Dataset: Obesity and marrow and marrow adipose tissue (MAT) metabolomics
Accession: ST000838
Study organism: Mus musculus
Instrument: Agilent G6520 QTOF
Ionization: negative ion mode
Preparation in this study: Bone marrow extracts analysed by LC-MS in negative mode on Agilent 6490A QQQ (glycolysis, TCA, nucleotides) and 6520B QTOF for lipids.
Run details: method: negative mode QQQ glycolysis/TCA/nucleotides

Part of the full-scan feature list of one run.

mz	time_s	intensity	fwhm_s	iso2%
526.295	151	2.4e4	7	-
500.280	152	1.6e5	7	15
478.295	152	1.6e5	7	-
524.280	152	7.7e4	7	-
436.286	152	3.4e4	8	14
395.390	152	1.3e4	6	-
366.902	152	1.2e4	5	103
279.162	152	7.3e3	6	-
309.176	152	7.2e3	6	-
476.280	153	2.7e5	7	-
452.280	153	1.1e5	7	4
339.201	153	5.7e4	6	-
381.373	153	1.7e4	6	-
393.374	153	1.1e4	7	-
498.264	153	1.0e4	7	-
439.382	153	9.4e3	8	-
794.516	153	8.1e3	7	-
367.107	153	7.7e3	10	-
265.149	154	4.9e4	6	-
367.359	154	3.4e4	6	7
437.367	154	1.1e4	5	-
391.359	154	9.7e3	7	-
474.265	154	7.8e3	7	-
325.186	155	5.4e5	6	6
355.287	155	1.8e4	7	-
435.363	155	8.9e3	10	-
379.358	155	7.8e3	7	-
339.328	156	3.6e4	7	-
365.344	156	3.0e4	7	-
112.052	156	2.8e4	22	-
353.343	156	2.3e4	7	-
363.328	156	8.2e3	8	-
433.365	156	7.8e3	8	-
311.170	157	5.3e5	7	6
240.979	157	5.6e4	5	5
555.464	157	2.1e4	7	11
163.061	157	1.8e4	46	-
337.312	158	1.9e4	7	-
423.384	158	1.4e4	8	-
425.391	158	8.3e3	4	-
351.328	158	7.4e3	8	-
411.385	159	3.1e4	7	-
359.296	159	7.6e3	7	-
386.239	159	6.9e3	8	-
885.554	160	2.0e5	9	25
297.154	160	1.4e5	7	6
311.296	160	8.5e4	8	-
883.538	160	2.2e4	10	-
421.370	160	1.3e4	8	-
357.281	160	8.4e3	7	-
409.370	161	1.4e4	10	-
335.296	161	6.7e3	8	-
309.281	162	1.4e5	8	-
441.396	162	1.5e4	9	-
333.279	162	1.0e4	8	-
331.265	163	8.1e4	8	-
861.553	163	6.6e4	11	-
857.522	163	3.8e4	10	-
244.909	163	2.8e4	7	94
859.535	163	2.7e4	10	-
297.276	163	2.3e4	7	-
259.030	163	9.2e3	8	-
248.903	163	8.8e3	7	-
327.235	164	3.6e5	8	-
329.249	164	1.5e5	8	-
299.260	164	2.0e4	12	-
283.265	165	3.9e6	9	2
307.265	165	1.1e5	8	-
229.054	165	1.0e5	7	7
295.265	165	3.6e4	8	-
447.336	165	1.3e4	8	-
363.215	165	1.0e4	8	-
315.137	165	8.9e3	9	-
833.522	166	5.1e4	9	-
835.536	166	3.6e4	9	14
395.191	166	2.8e4	7	-
427.217	166	1.8e4	7	-
901.548	166	8.0e3	9	28
305.249	167	2.0e5	8	-
437.057	167	1.3e4	6	-
281.250	168	9.7e6	9	-
303.235	168	9.4e5	8	-
339.210	168	1.3e4	9	-
461.314	168	1.2e4	9	-
377.239	168	9.4e3	9	-
807.506	168	9.1e3	8	-
269.250	169	1.7e5	10	-
445.319	169	3.1e4	10	-
581.376	169	1.3e4	7	-
483.298	169	6.7e3	8	-
301.219	170	1.1e5	9	-
605.408	170	4.5e4	7	21
227.039	170	1.5e4	7	-
367.160	171	1.1e6	7	-
213.023	171	6.8e4	7	-
271.230	171	6.5e4	8	-
203.003	171	2.5e4	6	-
279.234	172	7.8e6	9	-
369.175	172	7.1e5	7	7
591.393	172	5.2e4	7	10
201.023	172	3.9e4	6	-
443.303	172	2.3e4	8	-
459.296	172	1.4e4	8	-
232.997	172	9.9e3	5	-
315.213	172	8.4e3	9	-
255.234	173	8.1e6	8	2
277.219	173	9.4e5	7	-
267.234	173	9.6e4	9	-
419.303	173	3.1e4	8	-
577.377	173	2.2e4	8	-
351.222	173	1.4e4	9	-
509.291	173	1.2e4	8	-
248.974	174	7.1e4	7	-
199.008	174	6.2e4	5	-
297.244	174	3.6e4	21	-
275.203	174	2.1e4	7	-
220.942	174	1.1e4	5	-
579.391	174	1.1e4	7	-
119.049	174	9.6e3	6	-
265.218	174	8.7e3	5	-
507.277	174	6.9e3	7	-
222.940	174	6.9e3	5	-
253.218	175	1.7e6	7	-
241.218	175	2.0e5	7	-
251.202	176	5.2e4	7	-
249.186	176	2.3e4	7	-
343.230	176	2.3e4	8	-
239.201	176	1.6e4	7	-
187.007	177	2.3e6	7	5
107.050	177	9.8e4	7	-
293.213	177	1.3e4	11	-
492.102	177	8.8e3	6	-
345.244	177	8.0e3	9	-
397.005	177	7.9e3	5	-
219.000	177	7.2e3	6	-
227.203	178	1.4e6	8	2
397.207	178	1.3e5	7	-
319.229	179	9.2e4	9	-
399.219	179	3.6e4	8	9
321.242	179	1.3e4	9	-
551.360	179	1.0e4	8	-
245.049	180	1.7e5	7	7
225.186	180	1.6e5	9	-
223.083	180	1.3e4	17	-
223.170	181	3.4e4	9	-
213.186	181	2.2e4	9	-
317.213	181	1.1e4	12	-
172.992	182	3.8e5	8	5
277.145	182	3.5e4	9	-
299.259	182	1.9e4	12	-
130.087	183	3.5e5	47	1
203.002	183	9.2e4	7	6
295.229	184	4.9e4	12	-
237.150	184	1.4e4	9	-
211.170	184	1.2e4	10	-
561.380	184	1.1e4	9	-
175.042	184	8.4e3	53	-
199.171	185	4.6e5	10	1
371.189	185	3.0e4	10	13
383.154	186	6.5e4	10	-
197.155	186	4.0e4	12	-
350.028	186	7.5e3	9	20
179.057	187	2.7e4	75	-
385.169	187	1.8e4	12	-
243.064	187	1.3e4	53	-
319.057	187	7.7e3	12	-
231.022	188	2.9e4	12	35
317.060	188	2.2e4	11	-
195.139	188	1.4e4	14	-
188.987	191	2.9e5	9	5
109.029	191	3.3e4	9	-
413.201	193	6.4e4	12	18
310.151	193	1.4e4	49	-
810.530	193	1.2e4	10	24
116.072	194	1.8e5	59	-
351.220	194	1.3e4	26	-
171.139	195	1.1e5	13	1
161.987	195	1.9e4	10	-
183.139	195	1.9e4	13	-
315.253	195	8.5e3	16	-
296.135	195	6.8e3	40	-
204.981	196	5.9e4	8	7
193.123	196	1.7e4	15	-
185.120	196	1.5e4	15	-
161.133	196	1.4e4	13	-
335.223	196	1.2e4	14	-
113.025	196	9.6e3	80	-
487.325	196	7.0e3	17	-
205.123	197	1.9e4	13	-
159.117	197	1.2e4	14	-
397.222	197	8.0e3	15	-
213.150	197	7.2e3	21	-
599.321	198	6.7e4	14	7
153.019	198	3.4e4	10	-
188.003	198	2.3e4	11	-
415.322	199	1.5e4	15	7
173.987	200	3.7e4	12	6
169.123	200	3.3e4	17	-
226.018	200	1.2e4	8	-
157.123	201	2.3e4	17	-
